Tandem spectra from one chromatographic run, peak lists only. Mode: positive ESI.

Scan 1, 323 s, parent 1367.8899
large, over 10%:
1367.893
small, up to 10%:
155.087; 161.106; 167.050; 237.095; 339.176; 385.166; 495.321; 633.421; 677.432; 695.429; 701.388; 709.447; 747.371; 1365.888

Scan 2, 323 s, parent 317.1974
large, over 10%:
91.022; 93.039; 105.039; 107.056; 119.057; 133.073; 143.060; 155.061; 157.077; 161.074; 169.076; 197.111; 211.128; 317.197
small, up to 10%:
79.020; 83.015; 109.069; 120.059; 128.034; 129.044; 131.059; 135.054; 135.095; 144.067; 149.076; 151.086; 159.093; 161.110; 171.094; 173.110; 181.079; 184.098; 185.032; 186.079; 199.125; 213.143

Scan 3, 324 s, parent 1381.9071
large, over 10%:
1381.907
small, up to 10%:
145.076; 183.121; 223.152; 263.185; 264.193; 267.218; 269.124; 307.212; 349.187; 391.239; 392.240; 405.297; 423.300; 583.391; 619.416; 623.416; 655.440; 673.449; 674.454; 677.431; 678.424; 687.470; 727.464; 728.457; 1379.896

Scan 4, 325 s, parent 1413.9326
large, over 10%:
1413.932
small, up to 10%:
223.151; 495.327; 513.338; 709.454; 710.457; 727.464; 728.468; 1411.919

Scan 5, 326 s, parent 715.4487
large, over 10%:
183.116; 223.151; 289.118; 329.154; 337.160; 363.202; 385.169; 413.215; 715.448
small, up to 10%:
119.056; 129.028; 155.083; 256.136; 263.184; 265.130; 271.106; 291.151; 299.174; 311.143; 338.162; 352.235; 353.246; 363.702; 365.188; 369.185; 372.210; 372.706; 373.230; 381.185; 384.212; 397.143; 414.214; 439.228; 479.264; 712.446; 713.433

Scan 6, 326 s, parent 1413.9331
large, over 10%:
1413.933
small, up to 10%:
223.151; 405.292; 495.326; 513.337; 709.453; 710.455; 727.462; 728.464; 923.584; 1409.899; 1410.907; 1411.906

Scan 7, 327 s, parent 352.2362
large, over 10%:
91.021; 105.036; 107.056; 121.071; 131.061; 145.075; 149.069; 157.076; 352.235
small, up to 10%:
93.036; 107.016; 119.057; 121.035; 133.073; 136.093; 143.060; 147.055; 147.091; 148.062; 157.042; 159.093; 161.071; 161.110; 169.077; 171.095; 173.109; 175.087; 176.091; 187.124; 199.089; 203.083; 255.157; 273.169; 274.176; 310.338; 350.260

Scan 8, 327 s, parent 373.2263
large, over 10%:
331.179; 373.226
small, up to 10%:
79.018; 95.052; 105.040; 107.056; 107.980; 109.070; 121.035; 133.034; 136.036; 137.066; 139.085; 148.986; 163.124; 177.071; 191.049; 235.112; 247.918; 249.092; 256.248; 261.131; 266.979; 275.145; 279.124; 284.989; 291.145; 299.061; 299.183; 332.182; 334.162; 356.323; 371.186; 371.269

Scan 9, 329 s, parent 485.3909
large, over 10%:
98.064; 125.079; 130.096; 143.092; 158.093; 300.278; 425.368; 426.371; 485.390
small, up to 10%:
126.083; 205.045; 247.225; 265.237; 301.282; 407.357; 427.376

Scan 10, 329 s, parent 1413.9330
large, over 10%:
1413.933
small, up to 10%:
709.451; 710.456; 727.463; 728.466; 923.570; 1409.907; 1410.910; 1411.916

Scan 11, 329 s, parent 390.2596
large, over 10%:
107.981; 167.032; 207.012; 223.045; 224.047; 225.025; 226.026; 281.036; 299.049; 300.049
small, up to 10%:
149.018; 208.015; 209.006; 227.021; 266.984; 282.037; 283.018; 284.999; 301.047; 390.259

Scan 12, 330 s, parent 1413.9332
large, over 10%:
1413.933
small, up to 10%:
709.453; 710.456; 715.449; 715.951; 727.464; 728.467; 923.580; 1410.907; 1411.919

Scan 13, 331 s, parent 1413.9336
large, over 10%:
1413.932
small, up to 10%:
495.327; 513.338; 709.454; 710.455; 715.448; 715.950; 727.464; 728.468; 923.577; 1410.904; 1411.910

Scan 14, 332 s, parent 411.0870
large, over 10%:
223.021; 411.086
small, up to 10%:
130.956; 149.020; 167.032; 204.983; 207.013; 208.012; 209.009; 214.012; 215.008; 224.017; 224.047; 225.026; 226.024; 227.024; 228.024; 232.026; 233.019; 241.006; 279.005; 281.040; 283.018; 297.018; 299.048; 300.052; 301.048; 302.047; 315.032; 317.008; 358.971; 359.972; 360.975; 373.027; 375.000; 380.271

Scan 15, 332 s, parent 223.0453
large, over 10%:
190.980; 207.013; 208.014; 208.993; 209.993
small, up to 10%:
73.010; 150.999; 169.011; 189.000; 191.981; 192.977; 196.954; 210.989; 214.967

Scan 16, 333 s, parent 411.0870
large, over 10%:
265.237; 282.270; 332.245; 380.268; 381.271; 383.320; 411.088
small, up to 10%:
70.029; 83.026; 93.037; 102.022; 105.039; 121.072; 139.032; 142.098; 143.988; 149.108; 163.125; 195.151; 207.015; 213.105; 225.022; 225.042; 226.024; 227.026; 240.088; 247.226; 281.040; 283.030; 283.261; 299.052; 333.249; 341.243; 358.219; 365.303; 408.263

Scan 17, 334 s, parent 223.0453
large, over 10%:
150.999; 169.012; 190.981; 207.013; 208.015; 208.993; 209.993
small, up to 10%:
91.023; 105.038; 117.040; 129.042; 132.093; 141.044; 162.942; 167.030; 170.994; 186.976; 188.949; 189.007; 191.983; 192.976; 194.977; 196.954; 198.967; 206.959; 210.986; 212.948; 212.993

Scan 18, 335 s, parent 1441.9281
large, over 10%:
1441.927
small, up to 10%:
495.331; 695.435; 709.453; 710.452; 755.458; 756.461; 769.475; 1439.914

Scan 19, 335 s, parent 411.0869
large, over 10%:
332.244; 380.269; 381.274; 411.087
small, up to 10%:
102.025; 105.039; 107.055; 130.093; 136.034; 137.068; 161.070; 185.108; 225.023; 227.023; 230.196; 247.232; 261.132; 282.266; 289.131; 307.146; 308.152; 333.249; 349.244; 373.224; 374.223; 383.318; 408.285; 409.321

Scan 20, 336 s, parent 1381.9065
large, over 10%:
1381.906
small, up to 10%:
223.153; 263.186; 677.425; 695.434; 709.454; 710.461; 727.469; 1379.897

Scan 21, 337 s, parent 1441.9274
large, over 10%:
1441.928
small, up to 10%:
137.071; 223.149; 295.154; 327.161; 365.118; 403.209; 413.213; 481.321; 513.336; 643.383; 651.381; 665.471; 693.395; 695.441; 696.444; 709.444; 711.400; 719.393; 725.410; 735.395; 736.396; 755.458; 756.468; 769.472; 770.474; 775.217; 1228.787; 1369.935; 1381.905; 1382.906; 1383.900; 1384.911; 1437.896; 1438.895; 1439.912

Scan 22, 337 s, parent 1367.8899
large, over 10%:
1367.891
small, up to 10%:
145.073; 151.086; 151.121; 155.081; 221.133; 223.152; 237.095; 263.183; 267.227; 295.218; 311.223; 319.186; 320.267; 335.182; 337.242; 373.230; 373.266; 391.266; 409.254; 487.314; 519.334; 555.363; 587.392; 637.414; 651.446; 655.441; 677.423; 695.447; 700.438; 1090.893; 1129.194; 1256.507; 1363.904; 1364.900; 1365.885

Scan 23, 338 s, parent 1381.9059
large, over 10%:
1381.907
small, up to 10%:
223.151; 344.172; 677.429; 678.429; 695.435; 709.453; 727.458; 1379.899

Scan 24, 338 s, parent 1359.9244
large, over 10%:
183.117; 191.123; 193.065; 209.134; 215.146; 223.151; 251.112; 263.186; 269.124; 277.130; 281.199; 307.215; 333.196; 339.244; 351.281; 355.219; 373.229; 373.263; 391.240; 405.256; 405.293; 423.269; 537.352; 555.370; 569.384; 587.394; 588.398; 605.403; 619.420; 620.426; 637.431; 638.433; 655.441; 687.468; 705.481; 706.482

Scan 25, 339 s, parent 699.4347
large, over 10%:
183.116; 223.151; 337.161; 696.375; 697.377; 699.435
small, up to 10%:
107.055; 119.055; 129.029; 135.090; 137.068; 139.084; 149.106; 151.088; 155.081; 163.087; 179.083; 191.122; 221.133; 251.114; 256.135; 263.187; 307.212; 329.151; 338.166; 347.189; 375.242; 383.134; 405.239; 413.215; 417.227; 693.383; 695.375; 695.932; 696.936; 697.505

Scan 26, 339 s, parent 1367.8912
large, over 10%:
1367.891
small, up to 10%:
223.153; 495.327; 692.429; 695.444; 1141.691; 1365.890

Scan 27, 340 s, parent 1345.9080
large, over 10%:
223.151; 224.154; 251.113; 263.185; 267.217; 269.124; 313.225; 333.197; 351.281; 373.229; 373.263; 405.294; 537.352; 555.366; 569.384; 573.378; 587.394; 588.397; 605.403; 606.404; 619.419; 637.433; 655.444; 656.446; 673.454
small, up to 10%:
183.116; 237.097; 277.131; 295.142; 319.252; 321.234; 361.194; 391.241; 423.269; 623.413; 638.436

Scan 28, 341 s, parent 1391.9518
large, over 10%:
123.052; 155.082; 183.117; 215.146; 223.151; 224.154; 263.186; 265.128; 267.218; 269.123; 307.215; 309.157; 335.175; 339.242; 347.212; 365.223; 373.265; 387.246; 405.257; 405.291; 423.308; 473.357; 551.371; 569.382; 583.399; 587.392; 601.411; 602.414; 619.421; 620.424; 637.431; 651.448; 669.459; 687.471; 705.481; 706.484

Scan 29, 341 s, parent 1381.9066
large, over 10%:
1381.908
small, up to 10%:
223.150; 677.427; 678.423; 699.937; 727.464; 1379.888

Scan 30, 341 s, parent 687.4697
large, over 10%:
109.072; 119.056; 123.052; 129.027; 129.063; 135.089; 147.055; 147.092; 149.108; 159.093; 161.108; 163.088; 183.116; 223.151; 224.154; 245.174; 251.111; 263.185; 265.129; 267.218; 619.423
small, up to 10%:
97.033; 99.048; 107.054; 121.073; 133.074; 139.084; 151.086; 155.082; 179.123; 184.119; 191.122; 215.148; 289.204; 307.212; 684.441

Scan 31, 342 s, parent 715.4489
large, over 10%:
183.117; 223.151; 256.135; 271.108; 329.152; 337.158; 338.162; 363.202; 363.704; 369.183; 413.214; 715.449
small, up to 10%:
123.052; 129.028; 139.085; 147.093; 165.105; 195.080; 207.085; 221.075; 263.187; 265.131; 289.121; 290.168; 291.154; 299.174; 311.141; 339.141; 351.174; 354.195; 365.192; 372.210; 381.187; 397.146; 439.234; 573.329

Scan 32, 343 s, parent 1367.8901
large, over 10%:
1367.891
small, up to 10%:
183.117; 223.149; 263.188; 269.124; 495.328; 692.427; 692.924; 693.434; 695.439; 699.435; 699.944; 1365.864

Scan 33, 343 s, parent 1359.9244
large, over 10%:
123.052; 155.082; 183.117; 191.123; 223.151; 251.112; 263.186; 267.217; 269.124; 277.130; 307.214; 309.157; 333.195; 351.280; 365.225; 373.230; 373.266; 391.242; 405.258; 405.289; 423.268; 537.359; 555.367; 569.383; 587.392; 588.399; 601.409; 605.405; 606.410; 619.420; 620.423; 637.431; 638.439; 655.443; 669.463; 687.465

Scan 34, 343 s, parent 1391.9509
large, over 10%:
123.053; 129.028; 155.083; 183.116; 191.121; 223.152; 224.153; 251.114; 263.186; 267.220; 269.127; 307.216; 309.158; 319.251; 335.174; 339.240; 347.211; 351.281; 373.264; 387.243; 405.259; 405.295; 423.314; 569.378; 587.396; 601.412; 605.405; 619.419; 620.428; 637.431; 651.448; 669.458; 687.468; 688.474; 705.482; 706.487

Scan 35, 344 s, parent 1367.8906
large, over 10%:
1367.890
small, up to 10%:
223.150; 263.184; 692.432; 692.932; 695.437; 696.455; 699.936; 1363.894; 1364.896; 1365.887

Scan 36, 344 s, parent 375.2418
large, over 10%:
333.195; 375.242
small, up to 10%:
72.044; 95.053; 105.041; 107.981; 117.039; 119.056; 121.071; 122.075; 123.053; 129.041; 131.057; 133.074; 135.055; 145.075; 149.107; 159.091; 161.041; 161.109; 175.128; 185.107; 187.094; 238.099; 249.092; 255.151; 275.145; 286.995; 291.143; 299.191; 307.141; 315.123; 331.219; 335.201; 355.659; 373.197

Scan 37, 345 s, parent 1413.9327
large, over 10%:
1410.905; 1411.918; 1413.930
small, up to 10%:
709.459; 727.467; 728.466; 1409.908

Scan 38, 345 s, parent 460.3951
large, over 10%:
460.395
small, up to 10%:
85.067; 87.011; 97.070; 109.075; 116.043; 129.028; 130.058; 131.058; 132.054; 133.058; 135.089; 144.076; 147.089; 149.071; 150.071; 159.066; 166.098; 177.079; 178.063; 179.011; 189.071; 192.082; 205.041; 209.108; 210.097; 249.148; 292.254; 299.054; 377.162; 414.221; 417.246; 431.321; 457.292; 457.372; 458.381

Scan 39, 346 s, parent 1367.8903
large, over 10%:
1367.890
small, up to 10%:
129.028; 223.150; 263.188; 495.322; 692.418; 695.436; 696.435; 1363.890; 1364.885; 1365.881

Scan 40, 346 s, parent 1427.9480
large, over 10%:
1425.931; 1427.947
small, up to 10%:
123.054; 223.153; 337.156; 373.230; 496.327; 513.346; 651.375; 669.469; 693.388; 711.410; 713.460; 723.467; 724.474; 727.467; 728.465; 747.493; 753.405; 771.418; 772.433; 937.584; 1367.887; 1368.891; 1369.901; 1370.883; 1423.914; 1424.920

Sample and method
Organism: Rivulariaceae (cyanobacteria)
Instrument: maXis
Preparation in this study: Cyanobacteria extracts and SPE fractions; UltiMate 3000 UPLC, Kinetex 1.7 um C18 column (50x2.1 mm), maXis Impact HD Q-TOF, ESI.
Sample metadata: method: C18 reversed phase LC-MS/MS, maXis Q-TOF, ESI; extract: crude extract
Project: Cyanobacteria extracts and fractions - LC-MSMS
